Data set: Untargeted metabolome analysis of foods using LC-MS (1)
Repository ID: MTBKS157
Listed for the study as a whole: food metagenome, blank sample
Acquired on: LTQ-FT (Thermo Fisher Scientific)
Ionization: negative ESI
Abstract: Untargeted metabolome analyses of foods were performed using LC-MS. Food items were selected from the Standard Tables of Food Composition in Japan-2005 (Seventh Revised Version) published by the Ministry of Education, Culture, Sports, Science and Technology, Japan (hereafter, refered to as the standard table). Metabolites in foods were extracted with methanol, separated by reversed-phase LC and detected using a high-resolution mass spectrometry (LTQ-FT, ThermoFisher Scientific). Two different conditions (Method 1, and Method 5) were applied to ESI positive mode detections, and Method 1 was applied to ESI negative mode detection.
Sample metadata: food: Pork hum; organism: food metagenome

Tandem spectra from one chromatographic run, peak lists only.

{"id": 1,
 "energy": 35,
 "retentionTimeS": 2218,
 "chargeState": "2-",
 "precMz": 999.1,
 "peaks": [[1355.7, 999], [624.4, 567], [978.1, 541], [1356.7, 429], [921.3, 350], [1079.6, 279], [900.5, 255], [1258.7, 234], [981.5, 177], [978.8, 176], [496.5, 121], [969.7, 119], [1501.8, 105], [912.4, 104], [968.8, 99], [642.4, 89], [980.3, 80], [625.5, 76]]}

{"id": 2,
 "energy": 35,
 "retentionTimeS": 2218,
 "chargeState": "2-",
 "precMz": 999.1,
 "peaks": [[1355.7, 999], [624.4, 686], [1356.7, 683], [978.4, 640], [921.3, 414], [1079.6, 381], [900.6, 308], [1258.7, 232], [981.4, 224], [982.3, 219], [1259.7, 213], [625.5, 189], [969.4, 157], [642.5, 136], [496.4, 122], [1080.7, 121], [1501.8, 117], [582.4, 107]]}

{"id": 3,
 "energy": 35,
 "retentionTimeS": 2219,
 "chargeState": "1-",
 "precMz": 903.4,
 "peaks": [[885.3, 999], [867.4, 22], [675.5, 19], [881.0, 16], [872.3, 16], [841.1, 14], [755.3, 11]]}

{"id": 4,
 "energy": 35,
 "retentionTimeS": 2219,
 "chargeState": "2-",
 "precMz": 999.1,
 "peaks": [[1356.7, 999], [1355.7, 762], [624.5, 552], [978.5, 536], [921.4, 462], [1357.8, 320], [625.4, 313], [900.5, 299], [981.8, 299], [1079.6, 269], [1080.5, 266], [979.2, 242], [982.7, 204], [901.5, 196], [1259.7, 181], [1258.7, 162], [969.8, 153], [496.4, 133]]}

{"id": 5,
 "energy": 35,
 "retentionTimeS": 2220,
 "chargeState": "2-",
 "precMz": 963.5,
 "peaks": [[945.7, 999], [932.7, 484], [923.8, 163], [941.7, 115], [936.9, 77], [933.6, 65], [946.7, 63], [939.6, 54], [880.6, 53], [889.5, 47], [765.4, 41], [919.4, 39], [876.6, 37], [948.6, 33], [858.7, 27], [867.5, 27], [849.7, 27], [918.5, 22]]}

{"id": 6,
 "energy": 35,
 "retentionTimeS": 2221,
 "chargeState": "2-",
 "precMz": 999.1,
 "peaks": [[1355.7, 999], [978.3, 647], [1356.7, 534], [624.4, 472], [921.3, 431], [1079.6, 337], [900.6, 234], [1258.7, 214], [982.2, 186], [1357.8, 180], [496.3, 155], [1259.7, 126], [1080.6, 117], [969.6, 107], [968.7, 105], [981.4, 94], [1501.8, 93], [625.4, 93]]}

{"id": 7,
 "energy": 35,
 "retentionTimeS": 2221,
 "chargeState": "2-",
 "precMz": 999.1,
 "peaks": [[1991.7, 999], [1355.7, 478], [624.4, 264], [977.9, 229], [1079.6, 167], [1356.7, 155], [921.3, 152], [1258.7, 146], [900.5, 116], [981.6, 115], [978.7, 111], [969.4, 79], [1501.8, 54], [625.5, 53], [1080.7, 53], [901.5, 50], [1259.7, 50], [642.4, 49]]}

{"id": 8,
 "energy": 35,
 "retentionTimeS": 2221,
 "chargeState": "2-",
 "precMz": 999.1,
 "peaks": [[1356.7, 999], [1355.7, 925], [624.4, 715], [978.6, 521], [921.4, 461], [1357.8, 444], [1079.6, 410], [625.4, 301], [982.2, 285], [900.6, 273], [1259.6, 270], [1080.7, 269], [979.2, 250], [969.8, 249], [901.6, 198], [1258.7, 192], [977.9, 157], [642.4, 155]]}

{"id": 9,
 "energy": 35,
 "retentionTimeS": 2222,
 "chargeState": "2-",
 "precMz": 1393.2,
 "peaks": [[1370.9, 999], [1362.2, 203], [1361.6, 201], [1308.6, 190], [1985.0, 161], [1309.3, 135], [1348.9, 111], [1287.3, 65], [1339.9, 63], [1286.5, 56], [1374.7, 47], [1369.2, 47], [1377.8, 46], [1333.7, 43], [1342.3, 39], [1356.3, 34], [1352.8, 31], [1355.7, 29]]}

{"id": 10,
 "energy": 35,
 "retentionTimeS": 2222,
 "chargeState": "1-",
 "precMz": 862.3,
 "peaks": [[844.4, 999], [845.4, 435], [826.4, 215], [827.3, 102], [698.3, 88], [600.4, 63], [699.4, 27], [601.4, 21], [618.4, 21], [582.4, 15], [663.5, 14], [813.5, 14], [804.8, 12], [833.5, 12], [748.3, 11], [814.2, 10]]}

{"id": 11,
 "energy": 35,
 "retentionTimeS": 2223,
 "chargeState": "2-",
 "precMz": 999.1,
 "peaks": [[1355.7, 999], [624.5, 543], [978.3, 534], [921.2, 375], [1356.7, 347], [900.6, 299], [1079.6, 284], [1258.7, 214], [968.9, 165], [981.7, 155], [496.5, 111], [1501.7, 110], [980.9, 101], [912.3, 97], [982.4, 94], [969.6, 80], [1259.8, 76], [1483.8, 67]]}

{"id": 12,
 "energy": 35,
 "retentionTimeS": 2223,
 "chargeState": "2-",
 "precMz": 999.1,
 "peaks": [[1355.7, 999], [978.4, 811], [624.4, 789], [1356.7, 661], [921.3, 400], [1079.6, 382], [900.5, 305], [981.5, 283], [1258.7, 272], [982.4, 240], [625.6, 198], [969.7, 195], [1080.7, 157], [642.4, 155], [1259.8, 136], [901.6, 135], [1357.8, 121], [582.5, 115]]}

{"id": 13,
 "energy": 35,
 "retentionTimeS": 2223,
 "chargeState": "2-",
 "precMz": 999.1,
 "peaks": [[1355.7, 999], [1356.7, 938], [624.5, 749], [978.8, 589], [921.3, 471], [1079.5, 382], [982.2, 373], [978.1, 335], [900.6, 310], [1357.7, 300], [1080.5, 236], [625.5, 236], [969.8, 210], [1259.7, 206], [1258.7, 199], [901.6, 181], [984.7, 177], [981.4, 159]]}

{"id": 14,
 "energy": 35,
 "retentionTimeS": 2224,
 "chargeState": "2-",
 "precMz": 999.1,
 "peaks": [[1356.7, 999], [978.8, 759], [624.4, 501], [1357.7, 466], [1355.7, 366], [625.5, 298], [982.0, 297], [922.1, 295], [982.8, 291], [1080.6, 232], [921.5, 232], [900.6, 216], [984.8, 214], [1079.6, 205], [901.5, 200], [1259.8, 183], [979.7, 137], [969.4, 129]]}

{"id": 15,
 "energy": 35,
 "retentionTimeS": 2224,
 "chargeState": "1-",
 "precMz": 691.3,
 "peaks": [[673.3, 999], [445.2, 57], [629.2, 33], [639.4, 33], [655.3, 24], [669.4, 15], [656.3, 15], [657.4, 12], [681.6, 11]]}

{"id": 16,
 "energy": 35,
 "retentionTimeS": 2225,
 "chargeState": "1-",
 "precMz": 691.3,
 "peaks": [[673.4, 999], [445.2, 47], [655.2, 38], [639.3, 34], [629.3, 33], [656.3, 30], [669.5, 11]]}

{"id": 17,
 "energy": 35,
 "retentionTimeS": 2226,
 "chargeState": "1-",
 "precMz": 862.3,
 "peaks": [[844.3, 999], [845.3, 417], [826.4, 201], [827.3, 86], [698.3, 78], [600.4, 63], [618.4, 31], [699.4, 24], [601.3, 21], [833.6, 18], [582.3, 12], [663.6, 12], [715.4, 12], [748.3, 11], [411.4, 11]]}

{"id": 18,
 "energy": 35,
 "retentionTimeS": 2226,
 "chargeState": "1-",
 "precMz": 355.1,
 "peaks": [[191.0, 999], [209.1, 355], [337.1, 110], [146.9, 55], [224.1, 36], [173.0, 29], [129.1, 14], [196.1, 13], [295.2, 11]]}

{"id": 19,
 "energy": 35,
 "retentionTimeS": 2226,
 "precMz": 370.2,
 "peaks": [[241.1, 999], [128.0, 371], [326.3, 27], [197.2, 25], [145.9, 19], [223.2, 19]]}

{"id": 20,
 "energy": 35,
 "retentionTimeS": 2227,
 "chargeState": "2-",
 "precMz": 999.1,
 "peaks": [[1356.7, 999], [978.8, 840], [624.5, 585], [984.9, 566], [1357.8, 516], [1355.6, 459], [625.5, 390], [921.5, 365], [969.8, 292], [982.0, 282], [982.6, 277], [1259.8, 271], [922.2, 270], [1079.6, 248], [976.4, 239], [901.7, 235], [900.6, 224], [985.6, 211]]}

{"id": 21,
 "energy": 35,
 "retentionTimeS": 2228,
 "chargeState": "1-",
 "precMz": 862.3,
 "peaks": [[844.4, 999], [845.5, 668], [826.3, 189], [827.3, 145], [698.2, 67], [600.4, 63], [699.4, 55], [601.4, 39], [618.3, 32], [833.5, 30], [663.4, 30], [748.3, 20], [841.5, 16], [421.3, 15], [411.4, 15], [814.4, 12], [619.3, 12], [582.3, 12]]}

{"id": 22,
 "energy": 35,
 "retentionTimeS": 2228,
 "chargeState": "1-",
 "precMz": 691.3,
 "peaks": [[673.3, 999], [629.3, 48], [445.2, 37], [639.5, 35], [655.3, 32], [656.3, 18], [669.5, 15], [681.8, 14]]}

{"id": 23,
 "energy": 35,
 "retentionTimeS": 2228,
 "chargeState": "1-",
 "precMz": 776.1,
 "peaks": [[731.4, 999], [732.4, 451], [625.1, 218], [506.1, 204], [344.1, 161], [745.4, 125], [757.6, 117], [758.4, 103], [269.2, 91], [354.3, 71], [550.4, 51], [493.2, 49], [564.3, 48], [511.1, 42], [754.5, 38], [702.9, 34], [421.3, 32], [566.5, 25]]}

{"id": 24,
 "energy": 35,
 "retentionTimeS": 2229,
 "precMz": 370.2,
 "peaks": [[241.2, 999], [128.0, 348], [326.2, 44], [223.1, 27], [146.0, 17], [197.2, 16], [238.2, 15], [352.1, 10]]}

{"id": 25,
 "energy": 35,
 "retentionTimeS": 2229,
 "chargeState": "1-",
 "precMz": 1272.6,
 "peaks": [[1228.6, 999], [1255.6, 242], [1153.5, 202], [1254.5, 187], [1211.8, 143], [1211.1, 85], [1253.6, 63], [1197.7, 48], [1241.3, 44], [1056.5, 36], [573.5, 26], [1049.5, 21], [1250.4, 19], [768.4, 18], [1245.5, 18], [557.4, 17], [1239.3, 15], [579.2, 15]]}

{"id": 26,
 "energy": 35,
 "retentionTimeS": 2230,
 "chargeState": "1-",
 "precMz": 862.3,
 "peaks": [[844.3, 999], [826.3, 212], [698.4, 114], [600.3, 85], [839.9, 47], [618.4, 23], [845.1, 18], [738.6, 13], [840.7, 12], [582.4, 11]]}

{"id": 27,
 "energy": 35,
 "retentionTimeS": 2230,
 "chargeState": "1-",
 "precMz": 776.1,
 "peaks": [[731.4, 999], [732.5, 390], [625.2, 239], [506.2, 208], [344.1, 157], [757.5, 155], [745.3, 117], [269.2, 97], [758.5, 95], [493.1, 53], [354.3, 49], [550.5, 46], [362.1, 38], [713.6, 34], [566.5, 32], [511.2, 29], [564.5, 28], [754.5, 26]]}

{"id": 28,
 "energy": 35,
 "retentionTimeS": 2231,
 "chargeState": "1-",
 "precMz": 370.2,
 "peaks": [[241.1, 999], [127.9, 382], [326.3, 33], [223.1, 24], [146.0, 22], [197.0, 16], [238.2, 16]]}

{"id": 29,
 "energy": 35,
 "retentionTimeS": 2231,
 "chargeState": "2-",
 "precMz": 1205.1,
 "peaks": [[1187.6, 999], [1764.8, 950], [1190.3, 942], [1127.4, 930], [1184.3, 762], [1699.0, 746], [1765.9, 596], [1181.4, 570], [1118.5, 507], [627.4, 491], [1699.9, 431], [711.4, 383], [597.4, 371], [1175.5, 294], [1795.9, 270], [1174.5, 241], [1052.6, 206], [614.4, 169]]}

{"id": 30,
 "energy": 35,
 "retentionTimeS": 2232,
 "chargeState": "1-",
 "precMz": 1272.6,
 "peaks": [[1228.5, 999], [1153.5, 226], [1255.7, 197], [1211.6, 174], [1254.8, 143], [1253.9, 114], [1056.6, 46], [1250.3, 44], [1197.5, 33], [1241.7, 33], [1237.4, 26], [1251.0, 19], [1245.0, 18], [557.3, 17], [1179.6, 16], [465.2, 13], [1231.9, 13], [562.4, 12]]}

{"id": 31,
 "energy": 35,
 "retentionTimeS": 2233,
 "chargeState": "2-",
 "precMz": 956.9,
 "peaks": [[935.2, 999], [933.1, 966], [939.2, 743], [941.4, 732], [942.2, 688], [926.2, 634], [892.2, 583], [877.2, 555], [1388.7, 320], [891.4, 317], [855.8, 293], [525.3, 227], [899.6, 210], [910.9, 185], [847.0, 176], [890.2, 172], [791.6, 164], [694.0, 162]]}

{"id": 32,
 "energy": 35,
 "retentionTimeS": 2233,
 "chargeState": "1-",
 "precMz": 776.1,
 "peaks": [[731.5, 999], [732.4, 434], [625.2, 227], [506.2, 184], [344.1, 102], [757.4, 91], [758.4, 88], [354.4, 52], [269.1, 51], [550.4, 47], [745.3, 47], [493.2, 26], [421.5, 24], [355.1, 21], [759.4, 21], [594.3, 20], [511.1, 19], [564.4, 18]]}

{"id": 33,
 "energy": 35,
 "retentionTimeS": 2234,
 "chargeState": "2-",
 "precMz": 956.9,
 "peaks": [[935.2, 999], [933.1, 757], [926.3, 674], [941.8, 657], [939.7, 558], [892.0, 522], [938.9, 444], [899.8, 438], [1388.6, 389], [877.3, 385], [942.6, 332], [878.0, 232], [890.6, 215], [847.1, 195], [868.7, 178], [905.2, 170], [1389.7, 168], [855.9, 162]]}

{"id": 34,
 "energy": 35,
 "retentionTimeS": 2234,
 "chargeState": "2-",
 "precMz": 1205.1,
 "peaks": [[1127.3, 999], [1764.8, 975], [1184.4, 779], [1698.9, 751], [1187.8, 735], [1190.4, 729], [1765.8, 718], [627.5, 638], [1187.0, 543], [1699.9, 533], [597.5, 470], [1181.2, 447], [1175.5, 375], [711.3, 362], [1797.0, 267], [1182.2, 248], [1795.8, 243], [849.4, 193]]}

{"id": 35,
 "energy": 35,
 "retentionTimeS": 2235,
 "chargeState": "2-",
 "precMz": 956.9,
 "peaks": [[941.3, 999], [891.8, 928], [935.1, 729], [942.3, 528], [933.2, 444], [939.3, 417], [876.8, 279], [892.6, 261], [1388.6, 256], [877.6, 240], [899.6, 224], [925.9, 213], [883.3, 191], [938.5, 133], [834.3, 130], [855.8, 129], [890.6, 127], [788.0, 120]]}

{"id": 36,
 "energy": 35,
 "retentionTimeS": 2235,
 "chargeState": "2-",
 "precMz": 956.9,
 "peaks": [[941.8, 999], [935.3, 657], [892.2, 624], [933.2, 458], [939.6, 388], [877.7, 286], [926.3, 285], [942.6, 263], [1388.6, 253], [899.7, 198], [938.7, 168], [883.2, 139], [525.3, 134], [896.2, 124], [904.9, 112], [1122.4, 112], [1389.6, 111], [890.5, 101]]}

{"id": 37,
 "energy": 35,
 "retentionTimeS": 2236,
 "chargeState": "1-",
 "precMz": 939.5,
 "peaks": [[810.5, 999], [921.5, 930], [792.5, 728], [922.6, 484], [776.2, 334], [583.5, 274], [729.5, 270], [339.3, 177], [454.4, 134], [882.2, 123], [825.2, 108], [436.3, 106], [600.3, 106], [877.5, 98], [695.6, 96], [712.5, 93], [904.5, 89], [895.4, 82]]}

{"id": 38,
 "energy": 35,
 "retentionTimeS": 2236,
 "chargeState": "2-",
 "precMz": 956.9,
 "peaks": [[935.7, 999], [942.7, 847], [933.7, 704], [942.0, 619], [935.0, 595], [939.4, 550], [877.8, 520], [892.6, 500], [940.2, 482], [926.7, 466], [933.0, 413], [899.8, 388], [1388.6, 275], [525.3, 270], [856.7, 258], [896.2, 215], [855.9, 211], [890.7, 203]]}

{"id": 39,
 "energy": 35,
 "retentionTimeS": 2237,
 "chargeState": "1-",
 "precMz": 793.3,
 "peaks": [[775.2, 999], [758.3, 429], [757.3, 312], [740.4, 150], [783.8, 122], [777.7, 120], [768.8, 80], [776.4, 72], [749.7, 60], [770.6, 55], [766.6, 52], [472.4, 50], [734.7, 37], [778.4, 37], [678.5, 35], [762.4, 31], [489.3, 31], [603.3, 27]]}

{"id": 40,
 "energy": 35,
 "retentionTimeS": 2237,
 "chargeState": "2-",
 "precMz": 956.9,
 "peaks": [[892.2, 999], [942.2, 891], [935.2, 758], [941.6, 668], [877.8, 439], [939.4, 319], [877.0, 278], [933.7, 277], [932.9, 238], [788.7, 233], [1388.5, 232], [899.7, 193], [855.7, 139], [926.6, 134], [926.0, 130], [883.8, 128], [847.1, 127], [525.3, 120]]}

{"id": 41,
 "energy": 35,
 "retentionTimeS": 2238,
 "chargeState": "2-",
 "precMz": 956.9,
 "peaks": [[941.3, 999], [891.8, 943], [942.1, 441], [876.7, 426], [934.9, 260], [932.9, 222], [788.2, 212], [939.2, 211], [877.7, 197], [883.3, 190], [892.6, 163], [834.2, 125], [1388.5, 118], [899.5, 115], [935.7, 101], [933.7, 91], [1767.0, 85], [938.2, 77]]}

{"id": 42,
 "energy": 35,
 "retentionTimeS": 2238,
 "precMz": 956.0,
 "peaks": [[941.3, 999], [891.7, 904], [876.8, 370], [788.3, 137], [882.8, 107], [932.3, 97], [834.2, 81], [938.8, 80], [723.5, 48], [846.8, 45], [937.5, 42], [933.3, 41], [936.8, 39], [796.6, 37], [868.6, 32], [573.4, 28], [935.2, 28], [918.7, 27]]}

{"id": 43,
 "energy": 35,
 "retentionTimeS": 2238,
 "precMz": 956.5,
 "peaks": [[941.3, 999], [892.2, 397], [891.5, 388], [876.8, 304], [942.2, 145], [788.2, 141], [935.0, 137], [932.8, 136], [877.6, 85], [882.9, 80], [926.1, 76], [834.0, 51], [846.6, 41], [723.9, 41], [939.2, 40], [883.8, 40], [855.7, 37], [756.3, 36]]}

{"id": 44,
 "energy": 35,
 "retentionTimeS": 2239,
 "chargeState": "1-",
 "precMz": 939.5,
 "peaks": [[810.5, 999], [792.5, 744], [921.4, 733], [922.5, 679], [583.4, 309], [729.5, 246], [339.4, 167], [776.0, 140], [454.3, 109], [712.5, 104], [695.5, 104], [895.5, 102], [881.5, 84], [436.3, 80], [582.5, 77], [904.5, 60], [825.0, 60], [600.3, 56]]}

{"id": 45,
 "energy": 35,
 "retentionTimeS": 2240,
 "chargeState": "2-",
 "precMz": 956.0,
 "peaks": [[941.2, 999], [891.7, 797], [876.8, 469], [788.2, 203], [882.9, 109], [723.6, 103], [932.4, 97], [834.2, 88], [1765.7, 66], [1137.6, 60], [813.5, 49], [919.8, 45], [756.4, 43], [573.3, 39], [935.1, 37], [933.1, 35], [937.5, 34], [938.4, 34]]}

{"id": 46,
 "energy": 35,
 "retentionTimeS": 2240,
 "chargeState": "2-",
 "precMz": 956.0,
 "peaks": [[941.3, 999], [891.5, 465], [892.1, 385], [876.9, 375], [788.2, 183], [935.1, 137], [932.8, 130], [942.2, 104], [723.7, 96], [938.8, 80], [892.8, 78], [834.2, 65], [882.9, 64], [1137.8, 61], [1766.8, 57], [925.7, 57], [846.9, 51], [877.6, 48]]}

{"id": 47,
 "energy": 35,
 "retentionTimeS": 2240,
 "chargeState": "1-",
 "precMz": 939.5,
 "peaks": [[810.5, 999], [792.4, 729], [921.6, 690], [922.6, 445], [729.4, 319], [583.5, 207], [339.3, 161], [454.4, 157], [776.3, 143], [436.4, 125], [582.9, 117], [695.5, 111], [712.5, 103], [920.8, 85], [895.4, 74], [825.1, 73], [877.4, 59], [904.4, 59]]}

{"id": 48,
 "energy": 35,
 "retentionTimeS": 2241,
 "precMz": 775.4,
 "peaks": [[731.4, 999], [757.5, 89], [550.4, 34], [760.0, 17], [756.7, 15], [625.1, 15], [713.6, 15], [745.1, 14], [325.2, 13], [643.2, 11]]}

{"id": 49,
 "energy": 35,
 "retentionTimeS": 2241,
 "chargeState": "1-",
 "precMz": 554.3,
 "peaks": [[510.3, 999], [466.4, 213], [536.3, 50], [492.5, 19], [422.4, 13], [544.6, 12]]}

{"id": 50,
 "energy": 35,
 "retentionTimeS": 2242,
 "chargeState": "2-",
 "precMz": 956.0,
 "peaks": [[941.2, 999], [891.8, 777], [876.7, 446], [788.0, 133], [932.6, 128], [1137.6, 78], [813.7, 69], [883.3, 68], [1765.8, 61], [935.2, 61], [834.0, 58], [788.7, 52], [1766.8, 50], [819.3, 46], [938.4, 45], [723.8, 42], [933.9, 40], [796.8, 39]]}

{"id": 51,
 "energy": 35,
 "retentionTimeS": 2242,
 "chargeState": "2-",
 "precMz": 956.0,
 "peaks": [[941.7, 999], [941.1, 791], [892.1, 714], [891.5, 587], [876.6, 355], [877.2, 342], [788.2, 261], [834.2, 174], [882.9, 133], [1137.8, 131], [935.2, 130], [933.0, 106], [932.4, 94], [892.7, 91], [939.1, 87], [796.6, 75], [855.8, 72], [1765.8, 71]]}

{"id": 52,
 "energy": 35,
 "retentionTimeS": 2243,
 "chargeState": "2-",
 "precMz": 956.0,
 "peaks": [[941.3, 999], [891.9, 978], [876.9, 343], [942.1, 317], [932.9, 199], [788.3, 186], [892.7, 170], [877.7, 149], [935.0, 146], [938.6, 82], [939.6, 81], [935.8, 80], [834.3, 73], [883.4, 73], [1137.6, 73], [1765.8, 64], [756.5, 57], [933.5, 54]]}

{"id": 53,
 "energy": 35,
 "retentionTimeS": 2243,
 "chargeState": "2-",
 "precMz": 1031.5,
 "peaks": [[1014.6, 999], [1013.6, 820], [1008.2, 429], [924.2, 366], [1017.5, 292], [915.6, 248], [999.3, 211], [914.9, 207], [996.5, 165], [906.3, 143], [1016.9, 127], [997.6, 104], [974.7, 99], [969.5, 90], [958.8, 78], [900.5, 72], [1005.3, 69], [949.7, 67]]}

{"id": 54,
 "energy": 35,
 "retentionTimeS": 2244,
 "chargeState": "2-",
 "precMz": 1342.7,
 "peaks": [[1320.4, 999], [1311.3, 379], [1258.4, 242], [1236.4, 95], [1324.4, 71], [1052.8, 43], [1318.2, 40], [1030.8, 35], [1305.8, 33], [1249.5, 33], [1227.6, 28], [1323.5, 28], [1302.7, 26], [1296.5, 26], [1302.1, 26], [1327.1, 20], [862.5, 20], [1321.5, 18]]}

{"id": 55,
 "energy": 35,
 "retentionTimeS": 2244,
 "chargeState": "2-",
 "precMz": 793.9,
 "peaks": [[729.5, 999], [720.5, 527], [776.4, 472], [1441.8, 455], [672.2, 434], [763.5, 320], [721.2, 251], [775.5, 249], [1442.7, 213], [579.0, 203], [710.2, 202], [772.0, 144], [777.1, 134], [1344.6, 133], [971.6, 127], [1423.6, 118], [636.7, 107], [701.4, 101]]}

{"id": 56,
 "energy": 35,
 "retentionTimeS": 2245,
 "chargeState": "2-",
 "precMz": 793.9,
 "peaks": [[729.7, 999], [720.7, 801], [776.6, 502], [672.3, 458], [1441.7, 341], [785.3, 330], [1442.7, 327], [579.1, 223], [763.5, 177], [1424.6, 130], [514.6, 128], [1443.8, 119], [710.3, 113], [721.6, 107], [701.3, 90], [730.6, 81], [1423.7, 79], [971.5, 77]]}

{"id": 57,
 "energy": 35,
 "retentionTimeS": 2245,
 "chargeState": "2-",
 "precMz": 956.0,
 "peaks": [[941.3, 999], [891.8, 874], [876.9, 370], [942.1, 239], [788.2, 205], [892.7, 154], [935.3, 145], [877.6, 92], [933.1, 92], [834.3, 89], [723.5, 73], [883.7, 70], [932.3, 70], [939.2, 63], [1137.6, 62], [1766.9, 61], [868.2, 59], [926.1, 55]]}

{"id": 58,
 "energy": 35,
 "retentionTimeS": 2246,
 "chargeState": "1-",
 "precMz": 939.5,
 "peaks": [[922.5, 999], [810.5, 774], [811.5, 622], [792.5, 582], [923.5, 511], [793.5, 501], [921.5, 399], [583.4, 301], [729.4, 224], [339.3, 177], [584.4, 118], [712.4, 115], [730.5, 106], [918.1, 101], [454.3, 99], [436.2, 91], [340.3, 83], [455.3, 82]]}

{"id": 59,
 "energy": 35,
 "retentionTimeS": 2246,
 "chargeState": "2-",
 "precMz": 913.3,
 "peaks": [[895.4, 999], [840.0, 416], [831.2, 321], [766.5, 250], [782.4, 198], [904.4, 195], [822.4, 68], [886.4, 68], [718.0, 64], [898.6, 62], [848.8, 58], [791.6, 57], [783.1, 56], [889.5, 54], [585.3, 52], [832.0, 50], [775.4, 49], [773.4, 46]]}

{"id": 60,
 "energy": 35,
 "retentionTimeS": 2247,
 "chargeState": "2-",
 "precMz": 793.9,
 "peaks": [[729.7, 999], [720.7, 577], [672.3, 400], [1442.7, 399], [1441.7, 249], [776.3, 238], [785.3, 223], [777.0, 219], [579.1, 216], [763.5, 173], [701.6, 155], [721.6, 147], [1424.6, 123], [730.7, 122], [710.2, 110], [1344.7, 88], [971.5, 86], [772.1, 77]]}

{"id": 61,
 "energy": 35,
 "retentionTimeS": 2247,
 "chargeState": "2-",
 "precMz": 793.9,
 "peaks": [[729.6, 999], [720.6, 949], [672.1, 549], [776.4, 534], [1441.7, 475], [1442.7, 268], [763.6, 266], [579.0, 263], [777.1, 202], [775.5, 175], [710.2, 168], [785.4, 149], [1423.6, 137], [784.8, 137], [701.3, 129], [971.5, 118], [1344.7, 116], [570.6, 85]]}

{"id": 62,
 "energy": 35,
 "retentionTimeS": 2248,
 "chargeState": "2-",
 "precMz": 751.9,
 "peaks": [[648.0, 999], [1296.7, 132], [1297.8, 67], [657.1, 30], [734.1, 18], [733.4, 15]]}

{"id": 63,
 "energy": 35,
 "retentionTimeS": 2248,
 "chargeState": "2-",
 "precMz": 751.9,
 "peaks": [[648.2, 999], [1296.7, 104], [1297.7, 67], [657.1, 40], [734.6, 13], [649.1, 10]]}

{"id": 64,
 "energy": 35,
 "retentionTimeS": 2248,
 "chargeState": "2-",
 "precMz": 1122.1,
 "peaks": [[1104.3, 999], [1095.8, 121], [1095.2, 73], [1098.1, 49], [1089.0, 41], [1105.2, 33], [1089.7, 23], [1055.8, 22], [1098.7, 20], [1001.8, 16], [1081.6, 14], [1100.3, 13], [1086.7, 12], [1080.7, 10]]}

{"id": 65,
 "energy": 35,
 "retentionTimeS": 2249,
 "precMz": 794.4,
 "peaks": [[729.7, 999], [776.6, 575], [721.1, 545], [720.5, 430], [672.3, 371], [785.3, 338], [579.1, 244], [763.7, 242], [710.2, 162], [701.7, 149], [514.5, 89], [673.1, 64], [771.9, 62], [775.5, 60], [457.0, 59], [786.1, 55], [570.4, 54], [505.4, 49]]}

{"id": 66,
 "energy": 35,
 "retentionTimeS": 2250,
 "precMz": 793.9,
 "peaks": [[729.7, 999], [720.6, 884], [672.2, 435], [776.6, 430], [701.4, 163], [579.0, 159], [763.4, 159], [775.4, 118], [785.3, 102], [636.7, 93], [771.8, 92], [764.1, 74], [570.5, 67], [514.4, 63], [721.6, 60], [710.6, 50], [709.9, 49], [673.1, 46]]}

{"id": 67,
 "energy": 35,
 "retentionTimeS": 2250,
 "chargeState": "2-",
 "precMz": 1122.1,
 "peaks": [[1104.1, 999], [1104.8, 463], [1095.4, 202], [1089.3, 83], [1098.3, 68], [1096.2, 53], [1945.2, 47], [1081.7, 33], [1086.6, 32], [1055.6, 31], [1954.6, 28], [1080.9, 21], [1002.8, 17], [1144.4, 15], [1064.6, 14], [1988.0, 13], [1001.7, 12], [1080.0, 10]]}

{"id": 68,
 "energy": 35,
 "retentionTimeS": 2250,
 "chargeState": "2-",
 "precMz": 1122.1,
 "peaks": [[1104.1, 999], [1095.7, 112], [1095.0, 93], [1098.1, 77], [1089.2, 65], [1081.6, 61], [1086.7, 51], [1055.3, 31], [1080.2, 27], [1090.7, 24], [1144.5, 24], [1100.2, 23], [991.3, 22], [1099.5, 20], [1047.1, 17], [1077.4, 14], [933.7, 13], [1039.4, 13]]}

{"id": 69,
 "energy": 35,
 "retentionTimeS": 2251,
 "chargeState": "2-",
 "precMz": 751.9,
 "peaks": [[648.0, 999], [1296.7, 153], [733.4, 58], [656.9, 50], [734.5, 15], [730.3, 12], [742.4, 11], [721.4, 10], [729.3, 10]]}

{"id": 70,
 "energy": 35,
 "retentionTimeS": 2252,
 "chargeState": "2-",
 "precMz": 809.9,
 "peaks": [[679.1, 999], [688.1, 603], [1273.6, 329], [1274.7, 179], [766.7, 177], [792.6, 151], [1011.5, 144], [644.9, 132], [794.9, 131], [670.3, 119], [779.2, 117], [328.3, 81], [1176.6, 72], [636.4, 68], [635.4, 62], [663.9, 61], [1029.6, 58], [1012.6, 54]]}

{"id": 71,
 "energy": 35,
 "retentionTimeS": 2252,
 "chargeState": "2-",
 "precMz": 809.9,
 "peaks": [[679.2, 999], [688.1, 708], [795.3, 295], [1274.6, 262], [1273.6, 249], [792.6, 195], [670.2, 161], [766.4, 126], [767.1, 117], [1011.5, 117], [644.8, 109], [664.3, 100], [328.2, 83], [680.1, 81], [779.2, 75], [636.6, 69], [1275.7, 68], [1177.7, 68]]}

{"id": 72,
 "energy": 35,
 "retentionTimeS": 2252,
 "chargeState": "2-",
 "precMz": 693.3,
 "peaks": [[675.5, 999], [620.4, 44], [653.3, 36], [610.5, 32], [684.3, 31], [653.9, 26], [662.5, 22], [666.7, 20], [1223.6, 18], [571.5, 10]]}

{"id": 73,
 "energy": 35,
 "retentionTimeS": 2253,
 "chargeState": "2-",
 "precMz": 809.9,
 "peaks": [[679.2, 999], [688.2, 580], [1273.7, 265], [766.8, 206], [1274.7, 179], [795.2, 173], [680.2, 172], [670.4, 143], [801.7, 134], [1011.6, 132], [792.7, 129], [328.2, 118], [1275.6, 98], [689.0, 91], [757.8, 90], [645.7, 90], [664.2, 88], [671.1, 88]]}

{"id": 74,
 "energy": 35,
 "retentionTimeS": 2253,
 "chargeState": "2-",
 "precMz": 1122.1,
 "peaks": [[1104.3, 999], [1095.5, 174], [1098.2, 74], [1089.3, 40], [1055.8, 39], [1105.2, 33], [1096.2, 25], [1080.4, 23], [1081.7, 21], [1086.6, 16], [1094.9, 15], [1100.0, 15], [1144.5, 14], [1064.6, 13], [1001.7, 11]]}
